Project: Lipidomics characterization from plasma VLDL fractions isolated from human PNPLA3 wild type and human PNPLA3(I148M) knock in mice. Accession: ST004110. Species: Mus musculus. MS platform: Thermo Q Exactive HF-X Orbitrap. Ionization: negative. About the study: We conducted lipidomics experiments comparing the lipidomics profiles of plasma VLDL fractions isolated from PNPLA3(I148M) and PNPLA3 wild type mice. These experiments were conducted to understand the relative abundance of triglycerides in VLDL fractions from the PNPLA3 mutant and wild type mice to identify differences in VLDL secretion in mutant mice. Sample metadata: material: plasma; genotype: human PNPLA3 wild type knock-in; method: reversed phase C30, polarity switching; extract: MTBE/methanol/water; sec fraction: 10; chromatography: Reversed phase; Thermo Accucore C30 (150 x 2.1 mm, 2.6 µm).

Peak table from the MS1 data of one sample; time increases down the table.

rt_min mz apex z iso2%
26.95 200.9192 1.5e5 - -
26.95 232.9313 1.0e5 - -
26.95 209.9266 1.0e5 - -
26.95 247.9831 8.7e4 - -
26.95 348.8585 7.0e4 - -
26.98 248.9047 1.7e5 - -
26.99 249.0478 2.2e5 - -
27.04 232.9313 1.3e5 - -
27.04 209.9264 1.1e5 - -
27.04 237.9306 9.3e4 - -
27.04 299.9193 8.0e4 - -
27.04 273.0342 6.7e4 - -
27.04 239.9030 6.7e4 - -
27.07 248.8976 1.5e5 - -
27.08 248.9450 7.7e4 - -
27.11 249.0439 2.3e5 - -
27.11 258.8781 5.1e4 - -
27.14 248.9007 2.3e5 - -
27.20 248.9040 2.2e5 - -
27.20 249.0489 2.1e5 - -
27.32 248.9411 1.0e5 - -
27.40 224.9402 6.1e4 - -
27.43 236.9295 2.3e5 - -
27.43 232.9316 1.5e5 - -
27.43 209.9266 1.0e5 - -
27.43 237.9304 8.1e4 - -
27.43 328.8644 5.0e4 - -
27.44 250.8474 7.7e4 - -
27.44 256.8813 6.0e4 - -
27.44 239.9029 5.2e4 - -
27.48 245.9891 5.7e4 - -
27.49 248.9042 2.1e5 - -
27.52 359.9027 5.1e4 - -
27.54 248.7299 5.4e4 - -
27.55 225.8973 5.8e4 - -
27.58 224.9364 7.2e4 - -
27.63 249.0019 9.9e4 - -
27.64 249.0422 2.4e5 - -
27.64 248.9538 1.5e5 - -
27.71 331.9730 4.9e4 - -
27.78 249.0061 1.1e5 - -
27.81 284.9430 6.7e4 - -
27.81 258.9164 5.9e4 - -
27.89 248.9973 1.1e5 - -
27.90 229.9976 5.4e4 - -
27.92 303.9140 1.5e5 - -
27.92 324.8690 7.6e4 - -
27.92 326.8658 7.6e4 - -
28.06 248.9447 1.2e5 - -
28.07 258.8781 4.9e4 - -
28.10 312.9213 5.3e4 - -
28.12 249.0022 1.0e5 - -
28.12 225.8973 9.7e4 - -
28.15 248.8974 2.4e5 - -
28.15 316.9485 5.0e4 - -
28.18 224.9413 8.1e4 - -
28.18 249.9638 5.9e4 - -
28.23 207.9759 5.3e4 - -
28.27 248.7301 8.3e4 - -
28.28 324.8691 6.5e4 - -
28.30 325.1845 7.2e4 - -
28.31 249.2140 5.7e4 - -
28.31 212.8953 5.2e4 - -
28.36 249.0505 1.8e5 - -
28.41 248.8973 2.4e5 - -
28.42 248.9494 1.1e5 - -
28.47 281.0837 4.9e4 - -
28.48 224.9417 8.0e4 - -
28.48 239.9029 5.2e4 - -
28.57 224.9382 8.7e4 - -
28.57 326.8659 5.3e4 - -
28.59 384.9357 5.1e4 - -
28.63 245.9890 5.6e4 - -
28.65 235.9332 5.4e4 - -
28.65 226.9656 5.1e4 - -
28.68 249.0095 7.8e4 - -
28.68 249.2138 5.5e4 - -
28.69 235.9192 6.1e4 - -
28.69 242.1765 5.4e4 - -
28.72 394.8910 5.0e4 - -
28.74 225.8972 6.6e4 - -
28.75 258.9164 7.3e4 - -
28.75 250.9806 6.8e4 - -
28.75 454.7999 5.7e4 - -
28.78 248.9374 8.7e4 - -
28.84 212.9790 5.3e4 - -
28.89 215.8682 5.0e4 - -
